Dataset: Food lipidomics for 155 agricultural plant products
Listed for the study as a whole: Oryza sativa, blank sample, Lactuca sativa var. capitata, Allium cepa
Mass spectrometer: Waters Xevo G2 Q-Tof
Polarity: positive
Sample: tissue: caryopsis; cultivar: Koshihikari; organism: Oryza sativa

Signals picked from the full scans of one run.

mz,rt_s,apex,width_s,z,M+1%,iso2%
239.129,4,1.1e3,5,-,-,-
157.089,4,8.5e2,3,-,-,-
241.142,4,7.8e2,7,-,-,-
253.145,5,1.4e3,3,-,-,-
269.171,5,1.2e3,2,-,-,-
187.132,5,6.7e2,4,-,-,-
255.127,5,6.0e2,3,-,-,-
302.190,5,9.1e2,5,-,-,-
251.127,6,7.2e2,3,-,-,-
201.116,6,1.3e3,2,-,-,-
139.115,6,6.1e2,2,-,-,-
157.086,6,1.2e3,6,-,-,-
267.158,6,7.9e2,2,-,-,-
193.145,6,7.5e2,1,-,-,-
195.126,6,6.3e2,4,-,-,-
262.166,7,8.9e2,5,-,-,-
221.148,7,8.3e2,3,-,-,-
129.099,7,7.3e2,6,-,-,-
255.123,7,6.5e2,3,-,-,-
288.179,7,9.6e2,3,-,-,-
205.088,7,9.6e2,4,-,-,-
267.120,7,9.4e2,1,-,-,-
182.192,7,7.4e2,2,-,-,-
311.141,7,1.0e3,2,-,-,-
209.077,7,6.3e2,1,-,-,-
213.148,8,1.1e3,3,-,-,-
255.195,8,1.1e3,2,-,-,-
239.122,8,7.4e2,2,-,-,-
211.099,8,7.3e2,4,-,-,-
304.177,8,7.6e2,3,-,-,-
193.124,8,7.0e2,3,-,-,-
230.148,8,6.7e2,2,-,-,-
185.082,8,7.4e2,3,-,-,-
280.158,8,6.7e2,2,-,-,-
195.128,8,6.3e2,2,-,-,-
228.193,8,1.1e3,2,-,-,-
201.114,8,8.7e2,5,-,-,-
127.077,8,6.3e2,9,-,-,-
197.121,9,9.3e2,4,-,-,-
141.089,9,8.4e2,2,-,-,-
209.118,9,1.1e3,8,-,-,-
229.144,9,1.6e3,10,-,-,-
205.085,9,1.4e3,4,-,-,-
257.137,9,9.1e2,2,-,-,-
109.100,9,8.1e2,2,-,-,-
199.133,9,6.5e2,2,-,-,-
105.954,10,6.4e2,2,-,-,-
209.121,10,9.2e2,3,-,-,-
197.116,10,1.2e3,8,-,-,-
237.149,10,9.6e2,4,-,-,-
165.091,10,8.1e2,7,-,-,-
153.092,11,9.0e2,9,-,-,-
234.133,11,7.3e2,4,-,-,-
262.164,11,6.8e2,4,-,-,-
255.124,11,7.5e2,11,-,-,-
228.197,12,1.4e3,4,-,-,-
185.117,12,1.0e3,4,-,-,-
195.102,12,7.9e2,2,-,-,-
218.139,12,6.3e2,4,-,-,-
244.157,12,1.3e3,9,-,-,-
167.074,12,8.7e2,3,-,-,-
243.121,12,8.1e2,1,-,-,-
215.129,12,6.3e2,3,-,-,-
179.109,12,6.2e2,4,-,-,-
190.956,13,9.9e2,4,-,-,-
195.137,13,8.7e2,3,-,-,-
199.100,13,6.4e2,3,-,-,-
193.123,13,6.1e2,6,-,-,-
255.160,13,1.6e3,10,-,-,-
241.105,13,8.7e2,3,-,-,-
229.103,13,7.0e2,2,-,-,-
246.167,14,1.1e3,6,-,-,-
237.145,14,8.0e2,5,-,-,-
288.182,14,1.4e3,5,-,-,-
237.110,14,9.5e2,3,-,-,-
258.165,14,8.2e2,2,-,-,-
281.134,14,6.2e2,4,-,-,-
137.096,15,1.8e3,2,-,-,-
155.109,15,1.7e3,9,-,-,-
267.119,15,1.7e3,6,-,-,-
253.142,15,1.5e3,6,1,21,-
239.125,15,1.5e3,6,-,-,-
209.119,15,1.4e3,3,-,-,-
139.076,15,1.2e3,5,-,-,-
263.126,15,1.1e3,3,-,-,-
293.176,15,1.1e3,4,-,-,-
272.151,15,1.0e3,3,-,-,-
171.099,15,9.8e2,5,-,-,-
253.180,15,9.5e2,6,-,-,-
239.164,15,8.3e2,7,-,-,-
323.142,15,7.9e2,2,-,-,-
256.162,15,7.9e2,4,-,-,-
255.198,15,7.0e2,5,-,-,-
273.166,15,6.9e2,4,-,-,-
207.102,15,6.1e2,4,-,-,-
104.109,16,1.6e3,3,-,-,-
295.157,16,1.1e3,5,-,-,-
309.172,16,9.9e2,5,-,-,-
201.111,16,9.7e2,5,-,-,-
311.186,16,9.1e2,7,-,-,-
250.178,16,8.3e2,4,-,-,-
265.104,16,8.2e2,5,-,-,-
274.165,16,8.1e2,3,-,-,-
255.205,16,7.9e2,6,-,-,-
309.129,16,7.8e2,7,-,-,-
318.192,16,7.7e2,5,-,-,-
253.104,16,7.2e2,5,-,-,-
295.198,16,7.0e2,6,-,-,-
302.197,16,6.4e2,5,-,-,-
249.109,16,6.0e2,4,-,-,-
170.082,16,1.8e3,5,-,-,-
269.248,16,1.7e3,5,-,-,-
107.072,16,1.5e3,5,-,-,-
255.160,16,1.3e3,4,-,-,-
311.146,16,1.1e3,5,-,-,-
215.127,16,1.1e3,5,-,-,-
257.135,16,9.0e2,5,-,-,-
295.190,16,8.8e2,5,-,-,-
195.141,16,7.8e2,3,-,-,-
243.123,16,7.1e2,4,-,-,-
136.063,17,1.8e3,5,-,-,-
203.055,17,1.5e3,5,-,-,-
240.158,17,1.5e3,3,-,-,-
271.153,17,1.3e3,6,-,-,-
153.092,17,1.2e3,9,-,-,-
181.087,17,8.3e2,4,-,-,-
114.093,17,8.3e2,4,-,-,-
223.095,17,8.2e2,5,-,-,-
227.094,17,7.5e2,4,-,-,-
167.072,17,6.4e2,6,-,-,-
199.167,17,6.0e2,3,-,-,-
135.103,17,1.9e3,4,-,-,-
211.097,17,1.7e3,5,-,-,-
117.092,17,1.1e3,4,-,-,-
107.070,17,1.0e3,6,-,-,-
269.173,17,7.2e2,7,-,-,-
297.177,17,6.9e2,5,-,-,-
241.144,18,1.2e3,8,-,-,-
225.189,18,7.6e2,3,-,-,-
187.098,18,7.2e2,5,-,-,-
195.133,18,1.2e3,3,-,-,-
197.153,18,9.5e2,5,-,-,-
195.104,18,6.8e2,3,-,-,-
209.071,18,6.7e2,3,-,-,-
268.103,19,1.7e3,3,-,-,-
167.107,19,1.6e3,10,-,-,-
265.114,19,7.3e2,3,-,-,-
188.959,19,1.0e3,5,-,-,-
227.164,19,9.4e2,3,-,-,-
243.128,19,9.0e2,2,-,-,-
181.125,19,6.3e2,6,-,-,-
131.071,19,6.2e2,4,-,-,-
225.149,20,1.0e3,10,-,-,-
207.153,20,9.9e2,5,-,-,-
327.211,20,7.5e2,1,-,-,-
193.124,20,7.4e2,6,-,-,-
204.124,20,6.6e2,6,-,-,-
251.185,20,1.6e3,4,-,-,-
171.103,20,1.4e3,16,-,-,-
169.123,20,1.1e3,6,-,-,-
244.153,20,8.8e2,3,-,-,-
111.082,21,1.0e3,5,-,-,-
288.178,21,9.9e2,6,-,-,-
167.111,21,9.4e2,3,-,-,-
241.141,21,8.2e2,2,-,-,-
181.085,21,6.6e2,4,-,-,-
212.133,21,6.3e2,2,-,-,-
293.208,21,6.3e2,2,-,-,-
243.155,21,6.2e2,2,-,-,-
213.113,21,1.4e3,10,-,-,-
183.140,21,1.1e3,4,-,-,-
269.247,21,9.6e2,13,-,-,-
199.133,21,7.9e2,6,-,-,-
199.096,21,7.7e2,8,-,-,-
143.071,21,6.1e2,6,-,-,-
201.147,21,1.0e3,3,-,-,-
211.099,21,9.9e2,4,-,-,-
101.061,21,7.6e2,1,-,-,-
197.118,22,1.3e3,4,-,-,-
229.105,22,9.3e2,2,-,-,-
209.152,22,8.9e2,8,-,-,-
195.101,22,8.8e2,4,-,-,-
146.981,22,1.7e3,11,-,-,-
309.210,22,1.2e3,2,-,-,-
245.198,22,1.0e3,3,-,-,-
244.156,22,9.6e2,3,-,-,-
265.200,22,7.4e2,2,-,-,-
187.098,22,6.5e2,4,-,-,-
246.169,22,1.1e3,8,-,-,-
227.199,22,8.7e2,3,-,-,-
185.080,22,6.7e2,3,-,-,-
181.123,22,1.2e3,13,-,-,-
245.193,22,1.1e3,5,-,-,-
269.139,22,8.4e2,5,-,-,-
255.120,22,7.5e2,4,-,-,-
215.164,22,7.4e2,2,-,-,-
251.182,23,1.1e3,8,-,-,-
304.176,23,6.8e2,2,-,-,-
266.171,23,1.3e3,5,-,-,-
123.081,23,1.5e3,16,-,-,-
269.176,23,1.1e3,1,-,-,-
129.106,23,7.8e2,3,-,-,-
229.144,24,1.4e3,6,-,-,-
271.159,24,8.2e2,3,-,-,-
194.118,24,6.9e2,2,-,-,-
227.187,24,1.6e3,3,-,-,-
239.128,24,1.3e3,14,-,-,-
187.092,24,9.1e2,3,-,-,-
288.185,24,1.1e3,5,-,-,-
172.151,24,7.9e2,5,-,-,-
163.076,24,6.5e2,5,-,-,-
183.137,24,6.4e2,5,-,-,-
213.150,25,1.6e3,6,-,-,-
225.149,25,1.1e3,13,-,-,-
197.158,25,1.0e3,3,-,-,-
235.165,25,9.3e2,1,-,-,-
239.161,25,7.7e2,6,-,-,-
295.228,25,1.0e3,4,-,-,-
129.097,25,8.2e2,4,-,-,-
265.177,26,1.1e3,3,-,-,-
201.111,26,9.2e2,10,-,-,-
155.107,26,1.7e3,15,-,-,-
253.143,26,1.3e3,9,-,-,-
245.141,26,1.2e3,7,-,-,-
244.153,26,9.5e2,9,-,-,-
243.120,26,7.4e2,3,-,-,-
237.149,26,7.3e2,8,-,-,-
187.127,26,6.5e2,5,-,-,-
318.193,26,6.1e2,3,-,-,-
119.090,27,1.3e3,3,-,-,-
353.231,27,1.2e3,11,-,-,-
173.117,27,7.8e2,13,-,-,-
223.097,27,6.0e2,7,-,-,-
250.178,27,1.7e3,8,-,-,-
267.123,27,9.5e2,4,-,-,-
199.134,27,8.6e2,4,-,-,-
175.144,27,8.2e2,3,-,-,-
244.159,27,7.1e2,4,-,-,-
219.172,27,6.8e2,4,-,-,-
127.074,27,6.2e2,2,-,-,-
193.159,28,1.8e3,7,-,-,-
211.170,28,1.7e3,7,-,-,-
296.225,28,1.3e3,5,-,-,-
269.145,28,8.2e2,4,-,-,-
302.202,28,8.0e2,4,-,-,-
177.054,28,7.1e2,8,-,-,-
149.022,28,1.7e3,5,-,-,-
241.145,28,9.1e2,4,-,-,-
228.160,28,7.1e2,5,-,-,-
199.183,30,8.6e2,5,-,-,-
227.203,30,7.9e2,11,-,-,-
289.187,30,7.8e2,5,-,-,-
391.290,30,7.3e2,6,-,-,-
199.178,30,1.4e3,5,1,22,-
295.224,30,1.3e3,8,-,-,-
267.154,30,9.7e2,11,-,-,-
165.090,30,9.3e2,3,-,-,-
195.098,30,7.3e2,3,-,-,-
279.231,30,6.0e2,4,-,-,-
255.159,31,1.7e3,15,-,-,-
179.108,31,8.0e2,8,-,-,-
255.118,31,9.5e2,3,-,-,-
220.153,31,7.1e2,9,-,-,-
129.102,31,6.7e2,7,-,-,-
230.149,31,6.6e2,5,-,-,-
229.104,31,6.0e2,5,-,-,-
269.178,32,9.5e2,6,-,-,-
139.053,32,7.6e2,5,-,-,-
212.136,32,7.3e2,6,-,-,-
237.180,32,7.1e2,5,-,-,-
246.167,32,6.7e2,3,-,-,-
213.116,33,1.4e3,4,-,-,-
239.132,33,1.0e3,4,-,-,-
311.183,33,6.5e2,4,-,-,-
272.150,33,7.9e2,3,-,-,-
109.099,33,7.6e2,3,-,-,-
256.151,33,6.1e2,2,-,-,-
325.198,34,7.6e2,3,-,-,-
197.153,34,7.6e2,7,-,-,-
185.082,34,7.3e2,2,-,-,-
256.160,34,7.0e2,2,-,-,-
215.164,34,6.3e2,6,-,-,-
213.113,34,1.3e3,2,-,-,-
115.076,34,9.4e2,14,-,-,-
391.284,34,7.8e2,10,-,-,-
262.166,34,6.9e2,3,-,-,-
139.071,35,1.2e3,2,-,-,-
223.132,35,8.4e2,6,-,-,-
195.104,35,8.0e2,9,-,-,-
267.115,35,7.6e2,2,-,-,-
215.127,35,6.6e2,2,-,-,-
318.139,35,6.2e2,2,-,-,-
235.134,35,8.9e2,1,-,-,-
304.169,35,7.8e2,6,-,-,-
185.119,35,1.4e3,7,-,-,-
249.199,35,8.0e2,2,-,-,-
181.088,35,6.5e2,13,-,-,-
285.173,35,6.0e2,4,-,-,-
170.129,35,1.7e3,14,-,-,-
171.102,35,1.0e3,5,-,-,-
255.193,35,8.3e2,6,-,-,-
353.169,35,6.9e2,2,-,-,-
267.125,35,6.9e2,2,-,-,-
283.151,35,6.9e2,7,-,-,-
246.172,36,8.6e2,4,-,-,-
241.142,36,7.1e2,3,-,-,-
151.098,36,6.3e2,16,-,-,-
205.089,36,9.5e2,13,-,-,-
267.157,36,8.7e2,5,-,-,-
318.191,36,7.5e2,4,-,-,-
193.122,36,7.1e2,2,-,-,-
150.026,36,6.4e2,2,-,-,-
188.959,36,1.4e3,10,-,-,-
241.146,36,7.6e2,5,-,-,-
199.100,36,6.3e2,4,-,-,-
253.182,36,8.0e2,2,-,-,-
244.159,37,1.1e3,5,-,-,-
302.192,37,6.8e2,1,-,-,-
246.167,37,1.0e3,5,-,-,-
249.209,37,7.2e2,1,-,-,-
269.246,37,1.1e3,9,1,15,-
130.159,37,1.0e3,2,-,-,-
244.154,37,9.7e2,7,-,-,-
215.025,37,6.3e2,2,-,-,-
255.199,38,7.5e2,2,-,-,-
271.145,38,7.1e2,2,-,-,-
213.150,38,1.3e3,3,-,-,-
288.180,38,1.2e3,5,-,-,-
274.169,38,7.5e2,3,-,-,-
293.171,38,6.5e2,2,-,-,-
256.161,38,6.5e2,3,-,-,-
285.164,38,6.3e2,2,-,-,-
331.190,38,1.7e3,7,-,-,-
288.185,38,1.2e3,2,-,-,-
197.115,38,7.8e2,2,-,-,-
205.086,39,1.5e3,3,-,-,-
171.107,39,1.3e3,3,-,-,-
246.176,39,1.2e3,2,-,-,-
253.179,39,6.9e2,4,-,-,-
185.081,39,6.5e2,5,-,-,-
187.128,39,6.1e2,3,-,-,-
129.103,39,7.4e2,5,-,-,-
211.099,39,8.2e2,5,-,-,-
229.142,40,1.5e3,7,1,27,-
153.092,40,9.9e2,10,-,-,-
151.073,40,6.8e2,3,-,-,-
295.224,40,8.6e2,4,-,-,-
205.089,40,8.5e2,4,-,-,-
262.163,40,7.8e2,3,-,-,-
309.210,40,7.0e2,5,-,-,-
195.103,40,6.9e2,3,-,-,-
167.104,40,8.7e2,4,-,-,-
273.176,40,7.6e2,2,-,-,-
253.182,40,7.3e2,2,-,-,-
171.103,41,1.0e3,4,-,-,-
155.974,41,9.3e2,1,-,-,-
353.170,41,7.3e2,3,-,-,-
293.204,41,1.2e3,2,-,-,-
197.119,41,9.9e2,15,-,-,-
213.116,41,9.9e2,5,-,-,-
147.932,41,1.7e3,41,-,-,-
225.113,41,9.3e2,12,-,-,-
139.077,41,8.7e2,13,-,-,-
141.089,41,7.5e2,4,-,-,-
170.125,41,1.1e3,2,-,-,-
391.281,41,7.7e2,3,-,-,-
141.093,42,1.4e3,5,-,-,-
271.154,42,8.5e2,2,-,-,-
229.144,42,1.5e3,21,-,-,-
262.167,42,8.7e2,2,-,-,-
243.123,42,8.5e2,4,-,-,-
260.142,42,7.0e2,1,-,-,-
229.102,42,6.4e2,1,-,-,-
318.194,42,8.1e2,8,-,-,-
285.172,42,7.6e2,3,-,-,-
213.112,42,1.6e3,4,-,-,-
213.145,42,1.1e3,2,-,-,-
232.156,42,6.7e2,2,-,-,-
190.959,43,1.4e3,14,-,-,-
157.087,43,1.3e3,19,-,-,-
251.189,43,6.0e2,2,-,-,-
195.140,43,8.4e2,5,-,-,-
165.089,43,7.7e2,2,-,-,-
272.157,43,7.3e2,1,-,-,-
391.285,43,6.9e2,2,-,-,-
297.240,43,6.8e2,5,-,-,-
255.126,43,6.3e2,5,-,-,-
256.161,43,6.1e2,2,-,-,-
137.098,43,9.5e2,12,-,-,-
295.197,43,8.2e2,3,-,-,-
227.199,43,7.4e2,4,-,-,-
169.126,43,6.0e2,5,-,-,-
239.129,43,1.2e3,4,-,-,-
269.139,43,8.9e2,3,-,-,-
257.136,43,6.9e2,5,-,-,-
317.211,43,6.7e2,3,-,-,-
241.146,43,6.1e2,3,-,-,-
201.113,44,1.3e3,9,-,-,-
237.150,44,8.2e2,2,-,-,-
293.213,44,8.0e2,2,-,-,-
